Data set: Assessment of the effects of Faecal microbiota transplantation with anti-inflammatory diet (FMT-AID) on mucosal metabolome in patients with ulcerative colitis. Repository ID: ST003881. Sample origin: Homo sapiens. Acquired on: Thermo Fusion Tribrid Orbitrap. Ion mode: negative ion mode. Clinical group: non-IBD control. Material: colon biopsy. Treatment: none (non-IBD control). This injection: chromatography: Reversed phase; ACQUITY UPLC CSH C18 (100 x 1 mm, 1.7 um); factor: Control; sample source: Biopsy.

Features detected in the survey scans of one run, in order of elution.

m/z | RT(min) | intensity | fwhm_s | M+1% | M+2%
439.889 | 3.44 | 1.6e4 | 44 | - | -
184.890 | 3.44 | 1.3e4 | 63 | - | -
384.936 | 3.44 | 1.2e4 | 31 | - | -
137.035 | 3.44 | 1.2e4 | 9 | - | -
488.829 | 3.44 | 1.2e4 | 33 | - | -
231.932 | 3.47 | 1.8e5 | 108 | - | -
307.856 | 3.47 | 7.7e4 | 90 | - | -
227.894 | 3.47 | 7.0e4 | 94 | - | -
179.936 | 3.47 | 4.2e4 | 94 | - | -
241.883 | 3.47 | 3.5e4 | 92 | - | -
391.901 | 3.47 | 3.1e4 | 97 | - | -
233.947 | 3.47 | 2.7e4 | 96 | - | -
185.875 | 3.47 | 2.6e4 | 28 | - | -
189.931 | 3.47 | 2.3e4 | 105 | - | -
178.872 | 3.47 | 2.1e4 | 47 | - | -
297.000 | 3.47 | 2.1e4 | 131 | - | -
126.881 | 3.47 | 1.7e4 | 82 | - | -
158.893 | 3.47 | 1.7e4 | 99 | - | -
164.895 | 3.47 | 1.7e4 | 99 | - | -
421.884 | 3.47 | 1.5e4 | 54 | - | -
275.880 | 3.49 | 7.6e4 | 92 | - | -
210.880 | 3.49 | 5.1e4 | 38 | - | -
180.878 | 3.49 | 4.8e4 | 17 | - | -
257.914 | 3.49 | 2.9e4 | 92 | - | -
424.818 | 3.49 | 2.4e4 | 64 | - | -
220.909 | 3.49 | 2.3e4 | 61 | - | -
237.908 | 3.49 | 2.0e4 | 89 | - | -
202.848 | 3.49 | 2.0e4 | 33 | - | -
223.857 | 3.49 | 2.0e4 | 33 | - | -
222.811 | 3.49 | 1.7e4 | 19 | - | -
244.849 | 3.49 | 1.7e4 | 42 | - | -
311.834 | 3.49 | 1.6e4 | 89 | - | -
316.875 | 3.49 | 1.6e4 | 45 | - | -
112.004 | 3.49 | 1.5e4 | 105 | - | -
98.956 | 3.49 | 1.4e4 | 105 | - | -
309.870 | 3.49 | 1.4e4 | 24 | - | -
188.949 | 3.49 | 1.4e4 | 70 | - | -
104.928 | 3.49 | 1.2e4 | 24 | - | -
146.938 | 3.52 | 3.0e5 | 94 | - | -
285.909 | 3.52 | 2.4e5 | 92 | - | -
205.840 | 3.52 | 1.3e5 | 24 | - | -
248.961 | 3.52 | 9.2e4 | 89 | - | -
185.845 | 3.52 | 8.1e4 | 40 | - | -
352.854 | 3.52 | 7.3e4 | 92 | - | -
326.904 | 3.52 | 6.9e4 | 87 | - | -
176.875 | 3.52 | 6.4e4 | 45 | - | -
335.891 | 3.52 | 6.0e4 | 89 | - | -
353.896 | 3.52 | 5.5e4 | 87 | - | -
288.857 | 3.52 | 4.9e4 | 38 | - | -
260.916 | 3.52 | 3.7e4 | 92 | - | -
394.891 | 3.52 | 2.8e4 | 52 | - | -
375.844 | 3.52 | 2.7e4 | 87 | - | -
356.831 | 3.52 | 2.5e4 | 89 | - | -
187.874 | 3.52 | 2.4e4 | 38 | - | -
105.936 | 3.52 | 2.4e4 | 101 | - | -
127.870 | 3.52 | 2.2e4 | 35 | - | -
365.884 | 3.52 | 2.1e4 | 87 | - | -
238.932 | 3.52 | 2.0e4 | 56 | - | -
243.821 | 3.52 | 1.9e4 | 35 | - | -
148.939 | 3.52 | 1.9e4 | 108 | - | -
219.863 | 3.52 | 1.8e4 | 31 | - | -
92.928 | 3.52 | 1.7e4 | 78 | - | -
218.067 | 3.52 | 1.6e4 | 26 | - | -
233.886 | 3.52 | 1.5e4 | 30 | - | -
422.088 | 3.52 | 1.5e4 | 45 | - | -
286.859 | 3.52 | 1.3e4 | 23 | - | -
443.831 | 3.52 | 1.3e4 | 26 | - | -
252.904 | 3.52 | 1.3e4 | 12 | - | -
187.842 | 3.52 | 1.2e4 | 18 | - | -
207.837 | 3.55 | 1.2e5 | 26 | - | -
217.865 | 3.55 | 1.1e5 | 38 | - | -
197.902 | 3.55 | 1.1e5 | 94 | - | -
233.931 | 3.55 | 1.0e5 | 96 | - | -
229.874 | 3.55 | 9.2e4 | 90 | - | -
180.899 | 3.55 | 9.2e4 | 90 | - | -
238.875 | 3.55 | 9.0e4 | 37 | - | -
230.843 | 3.55 | 8.0e4 | 33 | - | -
102.949 | 3.55 | 7.4e4 | 90 | - | -
307.891 | 3.55 | 5.0e4 | 87 | - | -
162.893 | 3.55 | 4.8e4 | 108 | - | -
184.916 | 3.55 | 4.5e4 | 119 | - | -
251.852 | 3.55 | 4.0e4 | 35 | - | -
209.834 | 3.55 | 3.7e4 | 24 | - | -
275.919 | 3.55 | 3.6e4 | 89 | - | -
125.873 | 3.55 | 3.5e4 | 37 | - | -
200.851 | 3.55 | 3.1e4 | 23 | - | -
375.878 | 3.55 | 2.5e4 | 85 | - | -
190.888 | 3.55 | 2.3e4 | 128 | - | -
172.868 | 3.55 | 2.2e4 | 40 | - | -
329.839 | 3.55 | 2.1e4 | 89 | - | -
189.871 | 3.55 | 2.1e4 | 44 | - | -
223.849 | 3.55 | 1.9e4 | 23 | - | -
188.888 | 3.55 | 1.7e4 | 97 | - | -
221.852 | 3.55 | 1.6e4 | 21 | - | -
540.055 | 3.55 | 1.5e4 | 38 | - | -
443.866 | 3.55 | 1.4e4 | 40 | - | -
208.881 | 3.55 | 1.4e4 | 14 | - | -
232.840 | 3.55 | 1.3e4 | 18 | - | -
306.919 | 3.55 | 1.2e4 | 35 | - | -
155.874 | 3.58 | 2.2e5 | 42 | - | -
